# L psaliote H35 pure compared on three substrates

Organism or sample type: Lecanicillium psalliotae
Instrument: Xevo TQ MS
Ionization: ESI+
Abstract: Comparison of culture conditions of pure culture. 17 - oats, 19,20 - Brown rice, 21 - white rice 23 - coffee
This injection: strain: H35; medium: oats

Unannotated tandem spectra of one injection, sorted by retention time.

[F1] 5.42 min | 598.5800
# mz	height
596.5210	60
583.2772	17
583.2457	22
582.4128	31
581.5460	19
581.4175	100
580.5570	17
580.3765	18
579.5353	28
579.3264	17
513.1602	33
396.0695	30
384.3418	36
312.1792	18
240.0712	23
200.1603	20
185.1747	75
184.1773	28
184.1673	69

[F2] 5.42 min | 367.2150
# mz	height
351.1463	18
340.3220	100
330.1245	19
329.1695	18
329.1264	32
328.1508	20
327.1458	29
327.0852	18
326.9613	32
325.1302	29
316.2086	45
314.1723	17
303.1917	51
287.0716	20
283.2663	25
239.0736	27
220.0523	15
185.0103	22
179.0388	16
170.9907	23
116.1108	20
81.0736	18

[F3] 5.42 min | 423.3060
# mz	height
407.2201	41
405.2681	56
405.1635	37
391.2188	32
388.2361	33
385.2425	65
385.1524	35
381.1621	96
379.1805	58
377.2655	55
355.2155	100
339.9622	52
335.1896	68
285.1841	35
267.1830	52
267.1628	50
265.1509	36
257.0598	46
251.0644	36
248.0879	33
145.0994	49
133.1012	33

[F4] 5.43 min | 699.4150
# mz	height
686.2300	15
659.2283	15
657.2296	13
641.4066	31
572.9484	13
537.3142	14
430.1042	18
387.1517	15
385.1485	22
373.1721	31
372.1650	22
371.1735	100
371.1384	16
369.1643	14
339.2137	13
286.3040	16
275.0707	14
268.3046	33
268.0762	18
241.0747	13
227.0556	15
162.0744	14

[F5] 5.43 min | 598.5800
# mz	height
596.5374	28
581.5565	42
581.3943	28
580.5469	50
579.5266	33
552.2443	32
498.1843	31
495.1048	26
449.1682	29
385.3461	34
384.3440	55
382.3425	31
365.3458	24
303.1161	26
298.1967	28
218.0979	48
184.1672	100
171.1578	46
170.1554	38
137.0630	49
123.1161	36
121.0613	25

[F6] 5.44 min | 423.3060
# mz	height
409.3518	6
409.2784	9
407.2332	5
379.1675	6
355.2225	7
353.1791	5
351.2318	5
350.1505	7
315.1371	11
310.1994	5
267.1759	100
267.1610	20
257.0615	11
239.1774	5
229.1201	7
215.1352	8
183.0304	9
182.1171	6
173.1255	5
135.1236	5
133.1005	32
119.0854	7

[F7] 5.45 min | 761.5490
# mz	height
450.2159	2
449.2198	9
448.2296	3
447.2208	23
447.2012	7
446.2138	5
445.2111	22
429.2186	2
429.1923	4
428.2014	2
427.2006	10
375.1851	9
374.1876	5
374.1605	3
373.1747	53
372.1762	14
371.1726	100
355.1730	3

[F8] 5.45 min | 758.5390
# mz	height
447.2217	15
445.2101	29
438.2003	4
437.1919	13
429.2165	5
427.2156	5
427.1954	5
374.1881	4
373.1911	14
373.1679	6
373.1542	3
372.1758	6
371.1732	100
370.1914	9
369.1591	4
368.1739	5
353.1805	3
238.0698	6
228.0456	8
197.0263	4
184.0720	4
174.9883	6

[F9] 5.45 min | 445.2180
# mz	height
445.2225	31
429.2748	7
427.2859	14
417.2628	12
407.2328	11
405.1759	13
371.1656	8
370.1726	9
365.1815	9
364.1736	16
362.1537	9
357.1898	9
353.0031	10
333.2374	13
331.1932	7
320.2219	15
319.2232	100
273.1274	7
269.2294	8
252.0443	9
183.1184	9
148.9976	18

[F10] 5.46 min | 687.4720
# mz	height
377.2032	5
376.1874	4
375.1662	14
374.1705	26
373.1690	100
372.1751	31
371.1719	34
345.1351	5
331.1194	3
261.0448	3
260.0486	2
259.0470	2
169.0341	2

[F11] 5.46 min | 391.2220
# mz	height
391.2253	6
373.2506	2
354.2022	4
353.1988	27
353.1606	3
352.1621	22
351.1619	100
350.1667	12
350.1491	5
349.1488	19
333.1485	3
241.0754	2
241.0525	3

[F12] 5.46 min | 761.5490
# mz	height
700.4237	8
592.1941	10
590.1937	13
579.4931	10
543.9822	7
479.0731	10
450.0930	17
449.2207	8
449.1997	10
448.2048	9
447.2265	45
445.2097	44
427.1979	24
373.1776	44
372.1840	19
372.1419	11
371.1737	100
353.2006	16
336.1705	9
335.1663	10
329.1213	14
259.0491	10

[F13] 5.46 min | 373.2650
# mz	height
355.1756	13
355.0658	15
353.2001	27
335.2192	14
335.1855	58
334.1588	81
333.1991	17
333.1501	100
333.1255	14
332.1418	67
331.1552	11
331.1307	55
330.1445	12
330.1249	11
329.1235	22
317.1072	12
291.0969	14
263.0981	12
261.0628	11
160.9683	12
156.9861	13
122.1041	11

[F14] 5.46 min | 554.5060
# mz	height
538.4815	33
537.4741	61
536.5101	44
536.4758	70
535.3041	42
522.4673	31
517.2532	36
514.0721	79
476.0368	31
443.3380	36
386.1489	31
385.1493	42
384.2911	37
367.2122	54
342.1350	36
301.1913	45
273.0653	32
212.1653	42
200.1701	41
191.0701	35
186.1475	100
146.1023	42

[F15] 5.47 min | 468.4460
# mz	height
468.4525	100
453.3022	1
451.4265	4
450.2914	2
410.1031	2
408.0706	1
395.1729	3
370.2232	4
343.0669	1
342.9762	1
313.1186	1
312.2203	2
301.1479	2
267.0726	4
251.1277	1
236.0267	1
184.0723	6
171.0252	2
170.1530	2
164.1537	3
156.1390	7
152.9081	2

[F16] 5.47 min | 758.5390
# mz	height
758.5399	10
743.4351	11
701.1204	11
585.2046	12
513.9655	14
450.0558	13
447.2299	18
445.2056	43
427.2107	13
427.1367	15
373.1928	12
373.1703	32
372.1756	13
371.1748	100
371.1573	40
353.2011	12
335.1602	13
196.0258	45
184.0757	11
171.0326	11
155.0003	13
121.0667	16

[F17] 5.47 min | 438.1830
# mz	height
421.3060	15
421.2545	7
419.2850	8
401.1749	12
398.2000	11
397.1742	12
381.0068	8
367.1648	10
355.1919	10
354.2126	8
354.1895	9
353.2005	100
350.1547	9
338.3092	16
335.2409	12
303.1247	8
272.1836	11
210.1876	8
199.1565	10
159.1105	8
107.0819	9
81.0728	8

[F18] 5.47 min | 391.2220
# mz	height
374.2629	5
373.2498	5
354.2085	4
353.2008	42
353.1605	7
352.1630	22
351.1608	100
350.1822	5
350.1654	15
349.1938	2
349.1688	6
349.1386	17
335.1856	2
309.1512	5
267.0675	2
253.0076	2
247.0913	3
241.0771	2
241.0580	3

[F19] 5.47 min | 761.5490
# mz	height
657.3103	28
616.1232	32
595.2707	34
593.1737	28
590.1829	42
462.1621	35
447.2161	100
437.1896	28
406.1799	42
373.1914	51
372.1828	33
371.1854	53
371.1660	87
360.1248	29
333.1431	28
327.1428	46
257.0423	29
219.0246	48
212.0515	40
184.0739	82
156.0147	27
143.0803	41

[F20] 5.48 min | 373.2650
# mz	height
354.2066	11
335.2217	20
335.1866	45
334.2095	9
334.1537	36
333.1543	100
332.1436	39
331.1317	75
330.1308	16
329.1192	8
317.1137	9
314.2686	10
301.1951	9
293.0909	11
291.1044	14
278.0894	13
267.0022	10
263.1005	24
227.0377	19
205.0850	11
175.1082	9
121.1005	13

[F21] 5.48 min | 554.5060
# mz	height
537.4722	27
537.3222	37
536.4741	77
535.5128	37
523.7481	40
522.2884	34
517.3155	33
515.2920	51
448.0254	31
367.1685	30
351.1576	29
338.2230	35
337.2348	34
337.2195	100
323.6645	29
267.0709	28
252.0454	26
200.1624	80
191.0727	28
186.1549	54
170.1554	34
169.1535	42

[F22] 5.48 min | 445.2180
# mz	height
445.2209	100
429.3222	31
411.3042	96
407.2400	77
405.2153	61
403.2694	33
367.1458	48
365.1293	27
363.1262	49
362.1537	52
360.2196	30
353.2761	30
352.2898	28
334.2735	27
267.1730	30
266.0520	34
255.0479	31
234.0708	33
228.0352	37
185.0061	45
170.9958	26
149.0848	45

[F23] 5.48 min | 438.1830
# mz	height
423.3292	15
421.3104	15
409.3073	22
405.2105	17
399.2096	29
399.1753	16
397.1814	19
376.1536	14
360.1543	22
359.1855	16
354.2072	24
353.2000	100
353.1697	15
343.1620	15
338.3035	13
335.1509	13
322.1610	15
253.1934	15
210.1915	25
209.1242	14
185.0125	14
137.1015	18

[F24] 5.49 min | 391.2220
# mz	height
374.2685	5
353.2009	40
353.1574	4
352.1660	21
351.1608	100
351.1288	24
350.1739	12
350.1520	39
350.1237	9
349.1920	4
349.1374	98
347.1310	4
333.1622	8
333.1184	5
309.1587	4
309.1425	6
295.0734	5
276.1914	5
267.0677	4
265.0785	4
242.0521	4
185.0102	6

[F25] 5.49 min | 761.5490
# mz	height
693.1340	46
605.3371	69
565.1646	55
541.1597	45
534.3964	43
519.0947	46
490.0477	39
480.1428	100
459.0777	43
456.5558	41
447.1899	37
429.1942	60
374.1790	55
371.1696	42
353.1583	42
339.8383	38
336.1802	45
335.1723	39
326.9834	38
241.1945	52
238.0578	50
218.0566	52

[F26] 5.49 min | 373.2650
# mz	height
357.2289	7
355.1403	7
344.3078	8
338.1706	8
335.1897	42
334.1623	17
334.1432	9
333.2040	12
333.1513	100
332.3819	8
332.1497	45
331.1598	18
331.1315	50
330.1247	17
329.1210	7
317.1928	9
299.0984	17
292.1668	7
263.0691	8
246.1353	7
161.1372	8
111.0806	11

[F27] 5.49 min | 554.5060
# mz	height
539.2733	28
538.4949	32
537.3855	27
537.2935	33
536.4778	29
536.4316	27
535.9886	38
513.2407	33
471.0959	44
413.2262	39
406.9756	52
371.1739	41
347.1381	48
347.0448	39
338.2244	100
334.2012	37
320.2097	35
258.0475	26
255.0717	31
245.1315	51
227.1327	27
212.1668	30

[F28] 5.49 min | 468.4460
# mz	height
468.4515	100
453.2969	5
453.2266	6
437.3369	9
427.1573	6
371.1577	5
370.2199	46
340.9536	7
330.1842	7
322.2124	6
301.1838	5
287.2554	8
285.2530	9
263.1461	13
215.1402	6
184.0708	7
175.1608	5
156.1353	32
142.1246	17
139.1127	8
125.1003	7
58.0635	5

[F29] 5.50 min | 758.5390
# mz	height
738.3886	41
668.2517	37
661.2031	50
642.2949	36
566.0157	36
557.3439	38
541.1438	37
504.3217	38
427.2046	46
404.1635	63
394.1197	35
379.1253	33
373.1661	50
371.1786	58
367.1826	46
346.1346	35
298.1043	39
265.0760	77
252.1362	37
181.1088	33
177.0529	100
147.1428	30

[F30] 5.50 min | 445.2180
# mz	height
429.2616	11
427.3020	11
411.3081	13
411.2882	12
408.2614	11
404.2059	13
403.1787	15
367.1579	18
365.1387	12
365.1243	14
362.1468	20
362.1220	11
352.2802	20
351.0760	16
334.2872	12
320.2266	24
319.2258	100
261.2224	11
245.2266	12
159.1210	12
148.9952	18
124.1252	16
